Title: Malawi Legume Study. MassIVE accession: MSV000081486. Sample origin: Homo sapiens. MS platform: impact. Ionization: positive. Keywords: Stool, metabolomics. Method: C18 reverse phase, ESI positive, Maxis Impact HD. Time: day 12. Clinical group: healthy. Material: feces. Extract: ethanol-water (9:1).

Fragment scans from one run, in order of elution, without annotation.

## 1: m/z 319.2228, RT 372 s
Mz = [319.2228,317.2092,303.9805,300.2368,298.1611,296.1417,288.8089,275.1488,261.0153,240.0907,216.9768,184.9003,175.8145,124.9972,116.0025,95.0868,85.1033,82.0730]
h = [100,2,1,1,2,2,2,4,2,1,2,2,2,1,1,2,1,2]

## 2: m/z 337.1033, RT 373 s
Mz = [337.1009,314.1448,313.1879,288.3291,275.2018,272.9024,269.9700,250.9417,245.9077,231.0866,227.0002,181.0083,148.0881,122.0727]
h = [100,5,5,8,5,7,5,6,5,7,9,5,6,8]

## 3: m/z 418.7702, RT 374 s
Mz = [413.6893,385.2352,377.1842,371.2089,359.2094,357.1864,331.2169,328.9785,303.1791,282.1373,280.0541,279.2262,167.0234,161.8662,151.0775,149.0620,146.9689,111.0422]
h = [42,32,35,51,100,31,52,40,66,29,32,35,49,49,44,30,29,35]

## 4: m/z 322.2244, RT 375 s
Mz = [322.2274,305.1852,303.1815,285.1798,267.1618,224.0542,223.0467,218.1558,218.1277,217.1249,211.1913,167.0216,149.0138,131.0027,121.0350,112.0280,103.0819,95.0867]
h = [100,4,26,8,7,4,20,4,5,68,4,19,9,13,18,54,3,5]

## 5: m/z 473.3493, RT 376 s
Mz = [473.3480,359.2090,342.7342,323.7320,323.2259,322.7279,322.2251,321.1933,304.1837,303.1826,285.1764,223.0482,217.1273,167.0215,149.0115,131.0008,121.0345,112.0287]
h = [4,5,3,3,9,42,100,2,2,9,2,12,14,2,8,2,3,18]

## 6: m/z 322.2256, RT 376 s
Mz = [322.2256,303.1824,285.2416,285.1699,238.1430,223.0486,218.1252,217.1262,217.0882,211.2048,167.0219,149.0119,130.9993,121.0337,112.0286,97.1006,95.0875,81.0723]
h = [100,24,3,7,3,21,4,72,4,6,5,13,11,10,36,3,2,4]

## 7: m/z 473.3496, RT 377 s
Mz = [473.3462,377.2357,377.2159,359.2092,342.7372,324.2239,323.2271,322.7256,322.2259,303.1795,285.1681,267.1640,223.0479,217.1266,211.2073,149.0115,131.0016,112.0286]
h = [5,2,2,6,3,4,6,40,100,8,4,2,10,14,2,4,2,20]

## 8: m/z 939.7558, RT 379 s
Mz = [645.5039,643.4809,642.4961,641.4944,640.4922,639.4879,376.2424,375.2405,359.2343,358.2335,357.2296,345.2357,340.2226,339.2194,322.2120,321.2090]
h = [1,1,2,9,40,100,3,18,1,7,37,10,5,28,1,6]

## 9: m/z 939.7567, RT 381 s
Mz = [645.5031,643.4812,642.4910,641.4940,640.4921,639.4883,376.2438,375.2406,359.2335,358.2333,357.2300,345.2367,340.2227,339.2195,322.2130,321.2094]
h = [1,1,2,9,39,100,3,14,1,6,32,9,6,29,1,7]

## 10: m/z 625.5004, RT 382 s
Mz = [623.0325,622.0293,541.0089,540.0034,475.9894,473.8464,473.3518,472.8589,472.3616,393.9672,326.2390,325.2328,324.2565,323.2545,322.7290,322.2251,303.1833,245.9362]
h = [24,100,4,5,3,4,14,3,3,3,13,85,14,78,8,19,3,4]

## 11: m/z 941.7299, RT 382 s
Mz = [643.4778,642.4724,641.4721,641.3929,640.4908,639.4881,639.4019,376.2442,375.2393,361.2238,359.2332,358.2336,357.2292,345.2359,340.2245,339.2199,322.2163,321.2106]
h = [2,9,31,2,37,100,3,4,27,2,3,11,52,13,10,53,2,14]

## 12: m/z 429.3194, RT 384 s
Mz = [429.3195,427.3585,426.3532,424.0109,417.2462,400.0994,398.0616,387.2117,367.2759,366.1978,357.2277,340.2240,265.2593,162.8409,147.0621,130.0567,86.0344,85.0299]
h = [100,72,30,6,6,5,5,8,8,6,13,6,7,6,5,7,7,23]

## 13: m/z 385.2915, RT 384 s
Mz = [385.2902,375.2583,370.3182,357.2291,345.2139,339.2277,327.2812,325.2227,323.2575,311.1849,303.1789,281.2865,245.1627,243.1735,130.0531,120.0254,105.0700,103.0405]
h = [100,13,14,41,9,13,13,11,11,9,20,11,9,9,10,9,9,10]

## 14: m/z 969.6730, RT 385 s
Mz = [969.6786,945.2045,920.8118,899.4753,810.3714,772.4716,770.3763,639.4847,604.4118,498.1815,463.2691,441.1796,379.0426,340.2157,339.1819,313.2754,207.1002,104.1076]
h = [100,8,8,7,7,8,9,9,7,8,9,7,9,7,13,10,8,9]

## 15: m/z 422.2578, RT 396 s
Mz = [422.2638,410.1729,405.3387,375.1965,367.2587,355.2232,320.1505,318.1998,317.1392,295.2086,255.9286,247.9886,183.1159,132.0081,123.0831,121.0512,95.0879,85.0288]
h = [100,17,19,23,24,18,16,16,16,21,20,25,28,19,16,17,15,34]

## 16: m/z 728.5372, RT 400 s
Mz = [552.4006,551.8995,551.3978,378.2683,377.2650,375.2595,374.7592,374.2568,355.2126,338.2071,337.2037,319.1938,263.2351,243.1422,206.1236,197.1182,149.0114,131.0004]
h = [5,9,15,15,100,7,23,48,2,2,10,2,2,8,3,3,3,2]

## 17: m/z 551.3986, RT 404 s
Mz = [551.3931,394.7782,393.2285,375.7646,375.2594,374.7603,374.2574,355.2254,338.2053,337.2677,337.2059,319.1964,263.2352,206.1223,197.1178,148.9988,131.0015,95.0881]
h = [4,4,4,8,13,60,100,5,6,4,39,11,4,8,10,5,11,5]

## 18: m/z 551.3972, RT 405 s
Mz = [394.7660,394.2349,393.2235,383.7618,375.7671,375.2616,374.7572,374.2561,338.2048,337.2035,320.1969,319.1920,243.1462,206.1242,197.1190,149.0098,131.0003,95.0868]
h = [4,3,3,2,5,15,53,100,7,18,2,3,3,11,7,5,4,3]

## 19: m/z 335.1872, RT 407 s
Mz = [333.1455,332.1354,331.1351,317.1758,290.3529,254.0569,244.1289,243.0578,228.0577,227.0555,225.0438,209.1510,209.0220,206.1247,201.0056,179.0516,140.9888,112.9892]
h = [100,15,28,31,14,16,23,17,14,17,16,17,15,55,24,15,15,13]

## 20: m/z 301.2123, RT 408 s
Mz = [301.2118,291.1568,280.3322,265.2466,257.2256,246.9823,192.9525,184.0674,182.1115,173.0892,97.0965]
h = [100,6,6,4,5,4,6,4,5,4,4]

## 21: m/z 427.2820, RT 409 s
Mz = [427.2803,425.3604,425.2691,368.2896,355.3139,354.3424,326.2045,325.2391,325.1944,303.1886,261.9333,240.1149,222.1244,174.0493,168.0925,121.0826,95.0845,85.0318]
h = [100,1,2,1,1,1,1,1,1,1,1,1,1,1,1,1,1,5]

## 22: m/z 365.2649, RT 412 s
Mz = [365.2595,347.3458,337.1711,335.1729,324.1620,323.1534,322.1718,319.1566,317.1807,309.2832,235.1233,235.0304,204.1928,195.0517,173.0018,153.0382,120.0094,104.0036]
h = [100,6,9,5,6,7,6,10,8,7,6,6,5,7,6,8,7,6]

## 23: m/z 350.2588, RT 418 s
Mz = [350.2566,333.2183,331.2135,313.2444,313.2071,295.1950,239.2368,232.1422,231.1422,223.0456,167.0226,149.0102,131.0012,121.0311,112.0289,95.0851,85.1069,83.0894]
h = [100,5,48,6,11,4,17,8,37,23,7,15,9,14,60,9,7,6]

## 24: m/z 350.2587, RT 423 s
Mz = [350.2587,332.2143,331.2493,331.2145,313.2695,313.2104,239.2346,231.1395,223.0486,203.1365,167.0332,149.0059,123.1177,121.0340,112.0293,89.0614,84.0835,83.0869]
h = [100,4,3,25,15,6,8,11,6,5,4,6,3,5,11,3,3,4]

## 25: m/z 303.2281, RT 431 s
Mz = [303.2273,293.0401,248.0997,235.1658,167.1336,158.0234,151.1470,131.0882,128.9891,120.0781,107.0830]
h = [100,4,6,4,3,4,4,5,8,4,6]

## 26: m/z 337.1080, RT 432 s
Mz = [337.1034,335.3429,335.1945,324.1035,287.1222,273.1336,265.0739,263.2348,245.0984,198.8785,190.1810,188.9975,183.0285,174.0975,171.0245,166.0984,131.0069,95.0837]
h = [100,6,4,6,3,3,4,4,5,3,4,3,3,4,4,4,3,3]

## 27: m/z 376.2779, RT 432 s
Mz = [376.2761,358.3098,358.2482,340.2940,339.2374,335.1696,334.1735,283.2583,265.2476,244.1570,217.0697,210.9654,206.9877,162.9764,155.0022,123.1121,112.0326,95.0877]
h = [100,19,21,19,33,15,19,17,32,20,19,14,23,16,14,19,17,34]

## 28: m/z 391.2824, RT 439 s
Mz = [391.2821,389.6596,389.3822,389.2638,380.7672,357.2492,350.2231,345.2407,306.9149,303.2361,276.2671,263.2277,241.0732,201.8912,174.0479,163.1470,111.0424,97.0634]
h = [100,5,3,8,3,3,4,3,4,4,4,3,3,4,3,3,3,5]

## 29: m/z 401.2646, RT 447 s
Mz = [401.2638,399.3383,399.3100,378.9739,373.1848,369.2379,329.2313,328.2278,327.2266,314.2243,283.2340,217.0429,213.0501,133.9755,123.1180,120.0839,120.0129,119.0079]
h = [100,2,3,2,3,2,4,5,41,2,2,2,2,2,2,3,2,20]

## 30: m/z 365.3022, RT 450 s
Mz = [365.2998,363.3611,363.2817,363.1798,349.2866,323.1689,305.1700,300.7603,268.2435,253.0734,253.0428,237.0712,226.9279,203.0172,197.0779]
h = [100,3,7,3,2,2,2,2,2,2,2,3,2,2,2]

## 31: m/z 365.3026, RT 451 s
Mz = [365.2999,363.3330,363.2797,351.3688,349.1149,347.0053,326.2144,309.2634,308.1319,305.2332,289.1377,258.0330,247.1656,226.9283,219.0581,184.0730,166.0670]
h = [100,1,7,2,1,2,2,1,2,1,1,2,1,1,1,2,2]

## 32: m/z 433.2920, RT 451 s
Mz = [433.2921,431.4056,431.3061,382.3201,371.1731,366.3220,346.1831,337.2647,320.7361,296.8490,226.9489,182.9487,167.0880,166.0850,148.0849,143.0126,120.0813,98.9840]
h = [100,6,7,4,8,5,5,4,6,4,5,5,5,9,6,7,15,4]

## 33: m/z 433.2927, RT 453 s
Mz = [433.2929,431.3143,431.2673,431.2162,430.4139,404.4415,399.2308,398.2532,379.2059,377.3113,236.1173,175.9959,167.0855,166.0857,166.0612,120.0814,108.0195,96.0469]
h = [100,40,6,3,3,3,3,4,2,3,3,2,8,17,3,19,3,4]

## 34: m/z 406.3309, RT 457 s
Mz = [406.3298,365.1822,361.3268,360.3226,359.3003,339.2300,339.1241,337.0998,333.3277,321.2129,303.2234,271.7546,261.1266,253.0524,184.8864,184.0746,166.0591,150.0587]
h = [100,4,13,28,5,7,5,10,5,6,6,6,4,5,7,14,5,6]

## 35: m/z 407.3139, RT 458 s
Mz = [407.3135,388.2737,361.2401,360.3202,360.2928,358.2464,357.2354,345.2590,340.2227,339.2213,267.2829,254.1407,231.1010,226.9952,211.0926,184.0708,135.0042,86.0965]
h = [100,4,4,6,5,6,5,4,15,21,5,4,4,3,4,4,4,3]

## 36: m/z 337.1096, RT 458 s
Mz = [326.8985,318.8751,276.8636,225.1105,203.0184,193.0932,176.9984,167.0085,138.0685,123.0379,111.0802,108.0834,90.9827]
h = [39,45,48,66,61,61,64,50,77,55,68,43,100]

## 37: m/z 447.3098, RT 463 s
Mz = [447.3088,445.2415,439.3361,428.9836,389.3123,386.2381,379.0445,362.1717,360.2682,277.1361,269.8779,179.0938,102.0679,88.0241]
h = [100,11,5,6,4,5,8,7,7,4,4,6,6,6]

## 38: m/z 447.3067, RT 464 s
Mz = [447.3057,445.3599,445.3186,444.3361,441.2377,428.4094,427.7327,427.0967,407.2068,387.7765,385.2368,377.3454,362.3338,245.1418,133.1007,128.9488,116.0471]
h = [100,8,9,4,5,3,6,4,4,3,4,4,5,5,4,7,7]

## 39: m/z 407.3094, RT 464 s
Mz = [407.3122,378.2172,369.2925,355.2809,302.2366,264.2614,238.1329,232.9750,214.0660,205.1276,184.0693,170.9816,167.0376,167.0059,145.1024,142.9757,138.1261,133.1033]
h = [100,8,8,8,11,13,9,13,9,12,12,9,11,8,11,8,9,8]

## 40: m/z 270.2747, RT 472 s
Mz = [270.2777,248.2362,230.1378,160.9549,148.0885,81.0686]
h = [100,8,9,4,6,8]

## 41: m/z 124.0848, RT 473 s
Mz = [124.0856,115.9647,102.9622,83.0556]
h = [100,7,4,6]

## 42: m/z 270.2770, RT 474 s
Mz = [270.2754,243.0831,230.1340,85.0677]
h = [100,6,11,9]

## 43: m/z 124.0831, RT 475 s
Mz = [124.0861,84.0500]
h = [100,8]

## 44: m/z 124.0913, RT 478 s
Mz = [116.9726]
h = [100]

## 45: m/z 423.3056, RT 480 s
Mz = [423.3080,421.3246,421.2329,395.2246,382.2990,377.2209,360.1438,359.1983,287.9006,218.9170,212.9855,201.0221,189.0040,165.0939,162.9068,161.0253,145.9971,90.9781]
h = [100,6,21,7,6,8,6,7,6,5,5,4,6,6,4,5,5,4]

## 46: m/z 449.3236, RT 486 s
Mz = [449.3242,447.4188,447.2415,446.4087,444.0518,311.1474,277.1100,264.9192,230.1657,184.8835,111.1201,109.1043]
h = [100,7,7,5,4,8,7,4,6,7,8,9]

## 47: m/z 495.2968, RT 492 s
Mz = [495.2969,476.2485,350.1321,314.2063,312.1682,294.9349,258.9376,256.8379,185.0679,184.8962,184.0724,158.0014,118.0674,104.1054,101.0707,98.9767,90.9813,83.0900]
h = [100,6,6,6,7,7,6,9,7,8,6,9,7,6,6,6,7,6]

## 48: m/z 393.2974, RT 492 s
Mz = [393.2924,372.7353,351.1590,345.2321,337.0976,215.0146,184.0691,171.0098,168.0321,167.0304,150.0247,150.0047,149.0228,120.0204,113.1329,107.9689,95.0861,83.0861]
h = [58,4,6,4,4,5,4,4,5,11,12,5,100,4,4,7,5,6]

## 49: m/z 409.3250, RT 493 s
Mz = [407.1708,406.3278,393.3866,391.3680,366.2899,301.1388,298.2998,290.9608,243.2314,221.0311,185.8873,184.0711,167.0808,127.1106,124.9955,115.0749,109.1038]
h = [18,21,21,27,21,19,24,35,28,19,31,40,30,48,45,30,100]

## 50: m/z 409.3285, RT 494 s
Mz = [409.3254,407.3399,394.3835,393.3712,371.1731,350.9408,291.9973,264.2674,221.0468,202.1092,201.0900,196.0847,184.0723,169.0789,137.0784,127.1145,109.1010,98.9727]
h = [23,9,5,6,7,7,5,6,5,5,9,6,14,6,7,12,100,8]

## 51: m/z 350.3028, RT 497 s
Mz = [350.3062,333.3062,332.6931,332.2927,314.1837,304.2965,304.2271,286.2756,264.2610,256.2534,226.9491,184.0761,140.9020,137.0747,136.0700,135.0976,97.1020,90.9780]
h = [100,8,8,15,9,12,11,6,7,10,12,20,6,11,18,8,9,9]

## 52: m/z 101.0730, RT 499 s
Mz = [101.0718,99.0061,98.0075,94.9521]
h = [100,14,13,5]

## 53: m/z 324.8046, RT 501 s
Mz = [323.1995,323.1369,286.3002,285.2952,284.2940,279.9029,267.2666,266.2751,266.0718,261.9052,251.9137,230.8703,192.8705,186.9986,158.9618,123.1173,83.0857,81.0751]
h = [2,2,2,24,100,2,2,4,2,2,2,3,2,2,2,2,6,3]

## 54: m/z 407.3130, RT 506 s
Mz = [407.3131,405.4128,344.2140,342.8994,334.8200,334.2747,333.6960,333.2794,264.2744,255.8233,239.0909,237.0842,206.0257,184.0706,155.0069,143.0046,107.9721,80.9424]
h = [100,5,5,5,5,6,4,5,12,7,6,7,5,14,6,5,4,8]

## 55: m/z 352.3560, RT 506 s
Mz = [352.3549,350.3069,330.1519,327.1820,319.2289,278.2811,266.2675,263.2421,253.1758,242.2523,226.9514,216.9200,211.0422,184.0717,158.9661,100.0800,95.0867,90.9776]
h = [100,6,9,8,14,9,7,6,6,11,6,7,7,13,16,9,10,10]

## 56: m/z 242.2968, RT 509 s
Mz = [211.0844,202.8661,201.1221,199.9139,194.8936,192.8696,191.0025,155.0174,141.1619,133.9769,85.1032]
h = [57,45,71,55,52,62,57,69,59,74,100]

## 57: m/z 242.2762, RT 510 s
Mz = [242.2787,240.1443,184.9776,178.9546,165.1782,140.0668,95.0628,85.1018]
h = [100,6,9,5,5,7,8,14]

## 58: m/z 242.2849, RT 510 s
Mz = [226.8912,221.0050,184.8919,182.0945,175.0971,161.9828,161.0725,90.9766]
h = [49,69,66,91,54,51,66,100]

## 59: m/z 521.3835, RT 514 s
Mz = [521.3831,519.2581,436.7332,360.2761,298.3510,270.8365,266.1725,265.1758,264.2658,257.2093,226.9471,216.9205,193.9878,189.9111,185.1230,177.1295,101.0710,86.0994]
h = [100,16,8,11,12,8,8,15,20,12,9,12,9,11,8,10,8,9]

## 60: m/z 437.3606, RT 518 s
Mz = [437.3592,435.1602,397.2374,393.3464,321.8694,321.2573,296.3254,269.0000,252.8777,233.0763,223.1003,207.0681,206.1124,200.9688,184.8780,130.9794,123.0752,97.0305]
h = [100,7,15,8,10,9,6,6,17,8,10,8,7,8,8,10,8,7]

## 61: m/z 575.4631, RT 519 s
Mz = [575.4651,573.5222,573.4320,567.0303,559.2216,551.2991,437.3544,433.2797,269.9888,243.8487,215.2138,204.0866,175.0358,162.9088,152.0390,142.9416,107.9645,87.0465]
h = [100,6,4,4,5,6,9,5,5,6,5,5,4,7,4,4,6,6]

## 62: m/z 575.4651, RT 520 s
Mz = [575.4638,573.4879,573.4337,572.0597,534.9620,532.8508,507.1544,435.3396,321.2419,304.2337,296.2274,295.2156,291.1937,277.2331,200.9471,184.8904,104.9175,95.0502]
h = [100,9,7,8,6,6,6,6,12,7,6,6,6,6,5,5,7,5]

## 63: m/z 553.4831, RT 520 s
Mz = [551.6343,551.5361,551.4473,550.6302,550.5625,536.4901,535.4737,298.3402,281.2488,263.2364,255.2270,245.2279,185.1509,172.0742,161.1349,137.0924,90.9767,83.0869]
h = [38,5,7,100,5,5,6,9,9,13,17,13,5,8,6,5,5,9]

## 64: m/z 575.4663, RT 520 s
Mz = [575.4678,573.4852,573.4202,573.3529,504.4374,403.4133,381.9923,346.8006,339.0489,336.9168,321.2375,319.0644,278.2029,252.8721,210.9192,184.8906,181.0912,117.0920]
h = [100,7,11,3,5,4,4,4,5,7,39,4,3,3,3,7,4,3]

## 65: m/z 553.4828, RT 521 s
Mz = [551.6324,550.6272,550.5593,536.5027,313.2822,281.2474,264.2695,264.2371,263.2362,246.2255,245.2273,216.9197,207.1682,184.8893,175.1345,98.1094,97.1041,80.9491]
h = [44,100,7,9,6,18,11,6,32,7,11,7,6,8,7,6,10,7]

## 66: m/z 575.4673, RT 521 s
Mz = [575.4652,573.5064,573.4403,506.4688,442.7835,406.9109,371.1571,369.3432,364.8259,321.2357,244.8444,200.9514,189.1742,189.0323,186.1146,184.8838,153.0623,125.0965]
h = [100,14,12,8,5,7,6,5,6,11,5,6,7,6,8,6,6,7]

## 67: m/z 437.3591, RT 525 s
Mz = [437.3586,435.4473,435.3234,434.3592,419.2857,358.2042,327.3016,326.6859,321.8621,320.8619,287.9513,185.8849,184.8867,184.1271,178.0979,139.1108,133.0849,123.1189]
h = [100,6,11,6,8,8,6,9,10,14,9,6,21,8,16,5,10,11]

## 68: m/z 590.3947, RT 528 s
Mz = [590.3977,588.5488,587.5466,576.5809,402.7514,352.7942,302.9920,284.8189,282.2759,264.2588,253.8864,236.2350,226.9611,186.8899,186.0718,184.8883,138.0581,80.9489]
h = [81,49,100,9,12,6,6,13,7,7,7,7,7,6,7,12,6,11]

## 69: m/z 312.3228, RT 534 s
Mz = [312.3211,288.1993,269.3127,268.1302,252.8723,244.8415,229.0258,185.8435,184.8923,182.1965,162.9995,158.9686,151.1092,95.0861]
h = [100,4,3,5,6,5,5,3,17,4,5,4,4,5]

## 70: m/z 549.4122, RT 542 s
Mz = [549.4106,547.4014,546.3624,534.4926,506.9211,504.4720,480.2974,446.7274,402.7404,298.3448,238.1483,237.1460,212.0398,184.8875,163.0272,97.0276,90.9769,80.9491]
h = [100,11,12,16,10,9,8,9,10,31,8,12,10,9,9,8,9,18]

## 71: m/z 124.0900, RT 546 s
Mz = [124.0864,116.9728,83.0623]
h = [100,1,1]

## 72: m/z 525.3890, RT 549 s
Mz = [525.3857,523.5992,522.5946,475.8092,388.8459,347.1534,326.2116,325.2058,299.3457,285.2524,258.8742,252.8706,246.1408,245.1474,208.9078,190.8983,184.8880,184.0719]
h = [100,14,95,11,12,11,20,78,11,14,11,12,11,23,24,55,20,12]

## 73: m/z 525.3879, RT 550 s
Mz = [525.3903,523.5981,523.4962,522.5972,505.4036,403.7733,343.2151,326.2084,325.2101,303.8221,287.1479,254.8705,245.1447,191.8765,190.9023,188.9030,185.8832,163.1451]
h = [100,11,4,29,4,5,5,14,28,4,5,4,24,4,19,6,5,4]

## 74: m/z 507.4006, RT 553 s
Mz = [507.4025,505.3326,504.3257,504.2804,493.4725,492.4795,492.4092,474.4642,451.7667,282.2746,265.2700,264.2692,252.2636,236.2342,216.9307,208.2007,207.1722,106.9660]
h = [22,5,5,4,10,100,6,15,5,7,4,60,7,73,5,7,6,6]
